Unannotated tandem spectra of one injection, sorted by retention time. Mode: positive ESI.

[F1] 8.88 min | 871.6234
Product m/z	99.0826	115.0766	117.0925	133.0876	157.1248	175.1337	176.1364	177.1165	233.1752	234.1780	283.1754	309.2265	314.2013	371.2342	389.2479	390.2553	429.2830	447.2928	448.2971	465.3379	503.3213	505.3333	506.3362	561.3649	563.3820	564.3827	615.4227	621.4124	622.4125	679.4586	680.4627	737.4979	795.5412	853.5825	869.5643	869.5833
Relative	225	250	999	255	320	500	297	202	148	139	192	151	169	262	385	176	153	324	158	141	185	292	202	141	350	250	151	255	137	417	165	331	206	230	165	141

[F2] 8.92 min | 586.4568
Product m/z	95.0882	96.0948	109.1048	111.0835	115.0773	137.1001	145.1043	151.1560	159.1225	170.0271	177.1661	184.8768	199.1483	283.2584	289.1688	299.1595	301.1545	305.1404	305.1725	308.3037	329.2036	331.1868	341.1539	379.2495	389.2667	397.3477	411.3631	412.3259	412.3645	413.3742	438.2994	447.2914	467.8148	505.3424	563.3744	583.4534
Relative	73	56	78	74	70	51	69	48	69	52	49	52	52	69	48	77	64	52	49	62	71	51	48	52	48	75	999	55	249	85	86	88	55	59	69	80

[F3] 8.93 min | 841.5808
Product m/z	87.0467	117.0925	133.0860	145.0879	147.1215	149.0967	151.1113	193.1267	203.1311	233.1560	233.1783	261.1679	271.1122	319.2113	357.2005	359.1956	381.2364	457.2716	465.3383	483.3784	501.2844	529.3140	579.4258	591.3571	596.4260	679.4776	839.5613	839.6086	839.6537	839.8935	841.5912
Relative	999	355	324	258	211	376	304	216	773	247	252	412	314	309	237	252	206	278	227	201	232	227	288	201	252	201	376	314	206	216	870

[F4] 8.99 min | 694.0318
Product m/z	115.0758	115.1136	117.0925	139.0737	157.1225	161.0954	173.1538	174.1571	175.1339	217.1243	231.1046	231.1970	232.2033	233.1756	249.1447	249.2076	289.2127	289.2393	309.2790	311.2218	314.2025	347.2700	359.2208	369.2578	377.2402	427.3096	429.2896	447.2863	487.3185	563.3881	659.4816	661.5023	677.4734	691.4977	692.4924	692.5292
Relative	163	328	378	130	155	105	999	143	130	110	105	280	113	188	125	148	108	145	343	113	128	110	168	105	125	130	245	105	115	105	108	115	105	436	140	336

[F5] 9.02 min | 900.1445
Product m/z	89.0582	99.0806	115.0760	117.0921	133.0872	157.1241	171.1421	175.1334	177.1114	185.1203	205.1277	215.1613	233.1745	249.1116	283.2703	291.2135	309.2235	313.2042	389.2508	447.2951	448.3029	485.2835	487.3260	505.3380	545.3591	563.3762	564.3797	621.4172	622.4152	661.4369	679.4584	681.4622	737.5098	795.5441	853.5921	897.6317
Relative	293	178	316	999	365	201	149	876	264	175	146	201	522	146	158	238	241	198	562	488	155	155	195	356	158	537	198	402	293	155	562	152	416	385	287	373

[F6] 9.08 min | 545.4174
Product m/z	97.0654	113.0884	117.0681	121.1017	124.0957	125.0603	133.1026	134.1131	173.1258	178.1188	179.0706	180.1765	197.1139	207.1414	218.1229	231.0993	232.7816	233.1149	234.1182	235.1316	237.1099	251.1242	259.1333	260.1391	261.1482	262.1522	263.1629	263.2075	264.1662	272.1721	281.1015	289.1794	348.1929	542.5579	543.4116	545.4152
Relative	29	28	31	29	27	27	47	33	32	30	37	33	39	29	35	33	31	999	174	61	32	86	37	28	338	58	662	40	121	39	39	60	28	50	50	589

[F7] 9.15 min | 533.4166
Product m/z	97.0986	127.0770	153.0937	157.1014	177.0881	247.1616	249.1483	275.1974	277.1762	282.2742	291.1261	387.1470	461.2824	489.3483	530.4137	531.2994	531.3748	531.4157	533.4161
Relative	55	53	60	53	39	53	122	46	60	145	48	41	53	37	39	60	64	35	999

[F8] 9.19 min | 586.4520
Product m/z	81.0727	109.1005	118.8590	123.0453	125.1383	135.1252	145.1114	149.0941	150.0952	163.1130	163.1466	191.1066	209.1167	210.0838	210.1156	255.2340	256.2325	257.1797	277.1305	284.2624	293.2840	301.0852	301.1216	301.1786	302.1802	303.1588	305.1719	329.2109	347.2126	405.1808	411.3654	413.9787	415.3169	519.4086	549.4873	583.5523
Relative	75	82	85	102	77	97	77	75	75	77	80	102	116	85	90	138	174	80	114	94	94	94	114	999	237	160	621	99	111	87	111	82	97	215	145	77

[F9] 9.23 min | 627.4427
Product m/z	101.0630	115.0761	117.0915	118.0960	175.1347	211.0916	215.1129	233.1777	283.2661	291.2260	311.2946	313.2013	314.2023	315.1534	317.1720	331.2088	345.2063	387.2333	389.2533	429.2881	438.2945	447.2964	496.3329	505.3322	548.4981	553.8654	554.8688	563.3752	564.3806	621.4156	622.4229	625.4846
Relative	386	474	607	303	480	322	335	569	449	310	354	557	310	734	696	999	727	297	658	386	461	727	664	797	285	322	303	544	538	696	285	430

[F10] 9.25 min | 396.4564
Product m/z	81.0637	102.0927	105.0699	131.0830	145.1090	147.1178	149.1112	161.0246	171.1063	185.1313	197.0413	232.1476	267.1239	284.2988	305.2794	311.3039	394.1454	396.4568
Relative	31	33	30	26	19	25	32	32	31	30	31	30	22	31	29	31	29	999

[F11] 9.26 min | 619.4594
Product m/z	97.0693	117.0962	123.0420	203.1880	205.1172	233.1069	233.1343	247.9327	269.2454	284.2355	285.1528	307.1870	317.1760	318.1806	319.1838	323.1524	331.9576	338.3457	343.2486	363.2097	384.8740	393.9748	395.3643	403.3231	440.3753	447.2863	467.3119	467.8200	477.3629	477.9880	481.3029	505.3300	540.0029	616.4544	617.4655	619.4587
Relative	96	90	96	106	90	98	131	101	96	128	93	248	166	385	150	177	90	96	117	134	96	126	134	90	93	142	109	90	145	172	90	153	227	202	478	999

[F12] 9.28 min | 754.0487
Product m/z	95.0879	101.0949	115.1131	117.0930	121.1024	157.1206	173.1542	174.1584	175.1345	176.1380	179.1149	227.1966	231.1949	233.1762	236.1017	243.1796	282.1036	289.2350	311.2170	313.1955	329.2227	371.2396	405.3120	411.3555	417.2299	424.3418	432.3831	443.2416	445.2639	485.3454	750.5627	751.5515	751.6032
Relative	250	255	866	461	361	233	999	361	494	233	250	289	555	433	222	239	228	394	505	411	244	261	222	516	255	233	228	344	250	405	261	339	294

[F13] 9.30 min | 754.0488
Product m/z	87.0457	115.1132	117.0943	173.1531	174.1606	175.1347	185.1363	191.1620	195.1001	227.2026	228.2022	231.1974	233.1455	233.1776	243.1798	249.2082	255.1584	263.1641	289.2385	293.1879	307.2420	313.2000	315.2296	369.2598	411.3543	415.2756	427.2963	429.2842	430.2808	445.3083	485.3359	505.3308	601.4335	735.5241	751.5552	751.6069
Relative	126	402	433	999	231	305	119	110	119	141	121	283	117	135	119	115	108	180	141	112	139	146	119	175	130	110	110	146	126	202	157	130	110	141	132	211

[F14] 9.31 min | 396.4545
Product m/z	79.0625	95.0915	109.1005	119.0865	121.1011	123.1190	135.1226	145.0973	149.1278	157.1044	159.1094	162.9962	163.0776	165.0903	181.0901	184.8898	185.1309	208.0936	210.0863	223.0975	287.2714	296.1825	318.0752	325.2864	329.1684	337.1255	396.4551
Relative	56	35	34	37	36	66	41	44	35	41	40	36	37	50	31	45	58	39	37	54	28	40	34	35	29	35	999

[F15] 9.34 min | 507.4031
Product m/z	90.9759	133.1049	135.0835	160.0430	171.1468	179.1142	223.0890	249.0754	254.2405	261.1437	283.0280	284.2791	349.2395	461.3623	469.3843	504.2578	505.2684	505.3286	507.4011
Relative	62	51	54	56	54	72	52	51	51	64	52	49	34	83	34	51	51	60	999

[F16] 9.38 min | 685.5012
Product m/z	101.0597	122.1092	125.0647	135.0829	159.0763	193.0916	209.0833	234.1222	281.1347	281.2473	283.2603	285.1794	317.1709	345.2373	347.2230	348.2260	361.2539	373.2011	375.2165	375.9017	399.2109	401.2292	402.2341	403.2409	404.2365	429.2570	430.2691	431.2751	432.2663	605.3974	682.4660	682.5525	683.4872	685.4999
Relative	20	23	20	24	21	22	28	21	20	25	39	21	41	32	32	28	22	42	26	23	31	999	225	26	25	56	21	47	26	21	24	29	42	444

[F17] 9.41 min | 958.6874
Product m/z	87.0466	99.0810	115.0794	117.0923	147.0510	175.1320	177.1140	203.1290	216.1686	233.1755	251.1919	371.2412	387.2402	389.2511	411.2726	430.2808	447.3000	483.3450	503.3259	505.3358	545.3727	563.3732	564.3885	621.4153	679.4620	737.5018	738.5002	795.5439	796.5463	829.1639	954.3712	954.8696	955.3687	955.6667	956.7221	958.6948
Relative	271	181	329	999	207	411	178	163	166	571	166	250	143	245	151	184	504	157	218	405	154	294	157	341	230	516	186	344	151	146	300	387	309	175	329	221

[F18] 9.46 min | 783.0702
Product m/z	115.1152	117.0930	133.1015	137.0930	139.0786	157.1224	173.1534	174.1309	174.1592	176.1249	193.1555	209.1181	231.1966	233.1769	237.1192	239.1228	272.2000	307.1975	311.2328	317.1689	369.2590	371.2401	372.2397	385.2253	429.2793	445.2633	445.3172	467.3658	505.3305	525.2758	603.4086	737.5064	764.1775	780.5403	781.3981	781.5433
Relative	166	466	166	121	110	132	999	135	152	110	121	124	326	146	144	110	110	116	199	119	121	116	146	124	113	121	121	130	132	113	121	119	124	188	138	113

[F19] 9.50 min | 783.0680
Product m/z	87.0456	95.0841	111.0833	115.1136	117.0938	124.0878	133.1002	145.0595	151.1109	173.1537	175.1362	199.1694	231.1916	233.1760	368.2688	369.2578	371.2354	405.3165	417.2219	427.3090	443.2797	501.2841	573.4290	603.4045	645.4500	733.5181	764.8315	770.0615	779.5152	780.5731
Relative	344	157	153	498	245	207	387	157	172	999	306	165	195	249	203	176	234	199	210	191	199	501	165	188	191	256	153	188	172	157

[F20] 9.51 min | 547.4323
Product m/z	217.1197	263.1619	264.1647	547.4327
Relative	34	999	167	179

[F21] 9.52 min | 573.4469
Product m/z	111.0454	123.0405	133.0863	133.1025	135.1179	136.9808	165.0467	167.1178	181.0780	191.1096	193.0692	193.1205	199.1405	227.2013	229.1584	233.1145	234.1162	234.1839	251.1233	252.1232	253.1361	261.1448	263.1616	264.1635	275.1661	279.2946	283.2619	291.1930	292.1973	325.1211	337.1736	385.2520	443.3445	527.3707	571.4214	573.4464
Relative	42	32	34	37	32	32	33	36	40	42	33	55	36	63	34	999	97	34	51	44	38	68	272	87	43	35	41	108	35	37	33	38	38	35	34	312

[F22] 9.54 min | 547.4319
Product m/z	263.1615	264.1646	547.4313
Relative	999	158	104

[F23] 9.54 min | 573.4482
Product m/z	105.0676	118.0528	135.1202	151.1507	153.1306	194.1278	197.0772	221.1180	227.1994	232.9848	233.1149	234.1212	235.1289	241.2137	250.1194	251.1272	261.1420	262.1493	263.1622	264.1664	267.1516	282.2541	283.2617	289.1467	289.1796	291.1920	298.2975	299.1029	319.2051	353.1895	409.1985	485.3691	570.3320	571.4306	571.4855	573.4464
Relative	109	84	69	79	84	76	74	96	118	79	999	363	72	67	81	113	118	76	794	335	89	79	145	74	141	168	81	81	74	79	79	84	76	101	74	759

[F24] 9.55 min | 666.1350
Product m/z	87.0474	99.0824	117.0902	119.0868	133.1024	149.0957	167.1081	175.1336	215.1460	233.1756	255.1578	283.2638	284.2691	291.2137	293.1752	309.2785	310.2812	311.2930	312.2980	331.2076	371.2347	385.2343	386.2456	389.2519	438.2888	445.2754	447.2918	496.8302	505.3344	563.3735	621.4141	641.9426	663.4755	663.5502	664.5566	664.6208
Relative	99	202	144	99	118	104	149	130	106	224	96	374	96	141	125	999	386	665	219	97	135	271	115	207	175	96	340	127	226	300	156	99	304	389	198	269

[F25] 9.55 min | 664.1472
Product m/z	87.0430	109.1003	115.0747	117.0924	157.1249	175.1326	233.1748	283.2639	284.2650	295.1553	307.2663	309.2774	310.2812	311.2932	312.2968	313.1967	331.2046	348.2251	351.2237	380.2441	389.2508	409.2679	447.2877	448.2917	496.3296	505.3276	525.3501	525.8514	561.3619	563.3794	564.3763	621.4196	622.4321	641.4378	661.4915	662.5098
Relative	94	104	169	222	102	156	109	507	231	105	134	999	245	688	160	113	109	111	111	94	474	107	381	109	169	303	147	185	107	158	144	187	98	96	207	191

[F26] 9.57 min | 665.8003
Product m/z	109.1014	115.0747	117.0911	133.1048	139.0758	175.1327	233.1785	255.1579	283.2651	284.2671	293.1712	309.2802	310.2813	311.2951	312.2987	371.2394	380.2508	385.2386	389.2525	409.2666	429.2811	438.2865	447.2941	467.3127	505.3310	551.3334	554.3879	563.3798	603.4085	612.4177	621.4158	622.4374	663.4827	663.5552
Relative	102	215	197	115	162	247	100	180	490	224	182	999	399	797	147	113	158	186	224	149	115	107	158	113	279	104	104	247	111	147	135	100	158	235

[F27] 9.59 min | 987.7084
Product m/z	87.0457	99.0819	115.0754	117.0920	118.0968	133.0880	145.0920	157.1230	159.1386	175.1371	203.1272	215.1593	233.1776	244.1633	261.1690	309.2811	389.2516	417.2500	447.2948	505.3392	506.3479	563.3773	621.4150	622.4276	679.4512	737.5032	738.5053	739.4940	795.5511	853.5846	984.7207	984.7668	985.6688	985.7551	986.1997	987.7003
Relative	999	528	318	919	307	517	335	482	312	346	386	301	556	307	409	477	568	511	670	562	318	545	471	301	590	409	307	301	772	596	352	380	431	619	352	789

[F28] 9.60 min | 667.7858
Product m/z	117.0920	134.0902	175.1300	283.2636	284.2677	307.2661	309.2776	310.2815	311.2964	312.2983	331.2179	351.2246	380.2359	385.2373	386.2416	389.2507	400.2660	408.7606	409.7652	429.2807	439.2813	447.2952	448.2971	467.3059	467.8119	505.3363	554.3741	563.3786	583.3817	621.4203	664.6121	665.5249	667.7872
Relative	286	127	179	644	174	120	942	316	781	299	193	247	127	788	385	174	154	125	144	137	149	122	157	228	157	179	132	196	115	304	188	120	999

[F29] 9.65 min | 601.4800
Product m/z	93.0697	95.0726	97.0678	123.0442	125.0960	137.0954	139.0802	145.1034	151.1029	152.1123	159.1150	217.1213	227.1778	259.1509	261.1470	261.1906	262.1511	263.1622	264.1681	275.1635	283.2644	289.1780	309.2766	319.1504	320.2605	343.2231	345.2008	347.1703	347.2184	347.3018	348.1411	348.2233	358.9359	598.5481	599.3422	601.4818
Relative	34	42	44	36	45	33	33	47	40	38	64	38	45	38	999	39	127	443	49	37	54	37	92	41	50	95	37	37	546	58	37	101	39	36	47	322

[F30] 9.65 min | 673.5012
Product m/z	117.0928	119.0893	151.1095	177.1130	193.1366	195.0060	241.1936	248.1680	255.2313	261.1636	265.2096	269.2451	283.2642	300.2654	312.2006	329.1541	333.1670	335.1832	345.2362	347.2198	349.1991	361.2014	361.2370	362.2404	363.2154	375.1960	389.2318	413.2648	549.5155	569.3183	599.5521	603.2100	622.4109	670.4646	671.5001	673.5018
Relative	66	57	78	67	61	67	64	74	74	59	64	90	215	57	64	67	104	151	90	90	66	62	192	119	166	93	93	57	59	61	80	59	61	62	223	999

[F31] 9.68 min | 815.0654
Product m/z	115.1115	117.0928	125.0969	149.1355	173.1536	189.0975	191.0193	191.1384	197.0889	208.1172	231.1941	251.1292	285.2437	309.1224	350.1505	351.2395	393.2037	427.2683	427.2995	487.3210	501.2883	523.2560	531.3242	545.3609	555.2867	599.4889	601.4154	625.4304	649.2444	659.4581	678.4585	680.7116	811.5762	812.6248	812.8428	815.0714
Relative	139	105	91	98	335	141	86	88	93	81	122	110	108	81	81	81	112	84	81	93	103	84	91	129	86	91	93	88	88	88	81	84	129	120	88	999

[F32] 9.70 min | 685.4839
Product m/z	117.0909	151.1132	175.1318	207.1407	208.1430	233.1735	331.2105	333.2025	345.2059	345.2354	347.2212	363.2510	375.2157	380.7490	389.2524	390.2514	401.2302	403.2497	429.2752	431.2803	432.2756	447.2950	467.3091	505.3350	506.3341	524.3416	561.3543	564.3669	603.4052	632.4371	679.4554	683.5412
Relative	273	167	163	147	140	163	167	97	170	129	219	158	104	108	210	140	163	179	185	556	127	194	170	255	104	108	97	97	111	131	217	999

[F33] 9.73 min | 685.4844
Product m/z	87.0469	115.0761	117.0913	125.1003	149.0948	152.1188	175.1318	186.1305	189.1247	207.1361	215.1409	255.1556	331.2121	351.2241	364.2513	371.2390	373.2000	389.2557	403.2437	431.2772	432.2794	447.2892	467.3121	487.3198	496.3295	505.3332	563.3709	620.5610	621.4125	622.4258	679.4702	683.5391
Relative	174	147	383	153	139	155	292	155	166	241	171	161	139	198	163	249	177	335	289	999	153	236	142	182	139	204	241	198	308	257	257	873

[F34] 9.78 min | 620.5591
Product m/z	105.9926	130.0737	211.0960	241.1907	259.1671	269.2463	281.0985	283.2616	284.2357	295.2607	305.1300	305.1785	309.2868	310.3456	311.3025	331.9510	333.9791	347.2180	364.3226	433.2087	475.9912	477.9873	493.9945	539.9998	540.0652	540.1125	555.2816	558.0148	561.4382	590.2316	602.5507	603.5596	609.4280	617.4748	618.4667	620.5590
Relative	13	10	40	11	10	28	10	26	11	13	10	11	11	10	10	12	14	29	16	10	16	21	10	18	11	12	14	10	14	11	24	17	12	12	11	999

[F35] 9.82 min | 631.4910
Product m/z	85.1023	93.0736	94.0850	101.0657	133.0879	141.0787	147.0105	151.1096	157.1043	201.1694	213.9727	214.1679	227.2019	236.1392	255.2344	281.2273	281.2531	283.2669	295.1153	303.1991	309.2848	319.1876	345.1978	345.2451	347.1389	347.2204	348.1852	348.2253	355.0701	411.3575	412.3655	413.3722	615.3420	629.0919	629.5101	631.4902
Relative	30	31	29	26	35	31	27	26	28	50	28	27	43	26	41	26	43	103	28	27	42	89	40	55	42	999	29	285	29	46	44	31	33	34	53	216

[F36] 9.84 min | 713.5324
Product m/z	77.0378	111.0773	142.1023	143.1094	155.1038	176.1260	195.1007	199.1436	203.1400	205.1231	221.1538	225.1591	235.1731	251.1626	295.1117	305.1758	317.1733	321.1737	327.2037	347.2167	393.2092	399.2170	401.2308	402.2358	403.2342	428.2121	429.2578	431.2741	491.3248	621.4540	650.5292	687.4727	687.8086	711.5192	711.5670	713.5339
Relative	34	33	40	44	48	33	33	40	33	45	52	41	47	41	33	33	35	35	39	43	37	41	999	294	67	52	45	173	40	41	34	38	46	50	66	490

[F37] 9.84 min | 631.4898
Product m/z	137.0535	147.1173	157.0493	187.1447	203.0804	209.0790	211.0941	253.1116	255.1154	255.2343	269.2334	281.2427	283.2610	284.2357	297.2765	308.2758	309.2796	312.2958	313.2855	317.1737	319.1914	333.4044	345.2349	346.2540	347.2213	348.2213	349.2239	360.0311	362.2829	379.3272	427.1495	571.4976	619.3694	629.4939	629.5538	631.4856
Relative	57	54	57	57	59	177	71	67	62	128	61	54	190	59	57	85	99	55	76	67	156	66	177	90	999	216	87	54	85	69	54	55	57	76	76	244

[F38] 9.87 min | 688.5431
Product m/z	101.0549	133.0887	175.1315	183.1045	283.2623	307.2653	309.2804	343.2302	345.2019	347.2175	347.2627	359.2108	367.2823	371.2391	375.2599	377.2340	389.2468	409.2552	429.2784	431.2165	431.2757	432.2803	447.2941	461.3680	467.3070	496.8367	506.3502	582.5719	620.5585	620.7318	621.5590	622.5678	686.1155	686.4438	686.5194	686.8031
Relative	61	70	73	65	78	129	152	68	85	126	68	101	65	65	118	123	63	85	68	66	832	210	70	61	86	71	94	65	999	63	510	91	66	147	76	403

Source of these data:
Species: Homo sapiens
Acquired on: maXis
Preparation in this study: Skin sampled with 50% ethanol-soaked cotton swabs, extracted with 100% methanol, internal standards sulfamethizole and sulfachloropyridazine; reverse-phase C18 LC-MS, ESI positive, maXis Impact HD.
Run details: time: clinic visit; material: hand skin swab; method: reverse phase C18, ESI positive, maXis Impact HD; extract: methanol 100%; side: Left; clinical group: transplant recipients, chronic illness; treatment: immunosuppressant therapy after organ transplant
Data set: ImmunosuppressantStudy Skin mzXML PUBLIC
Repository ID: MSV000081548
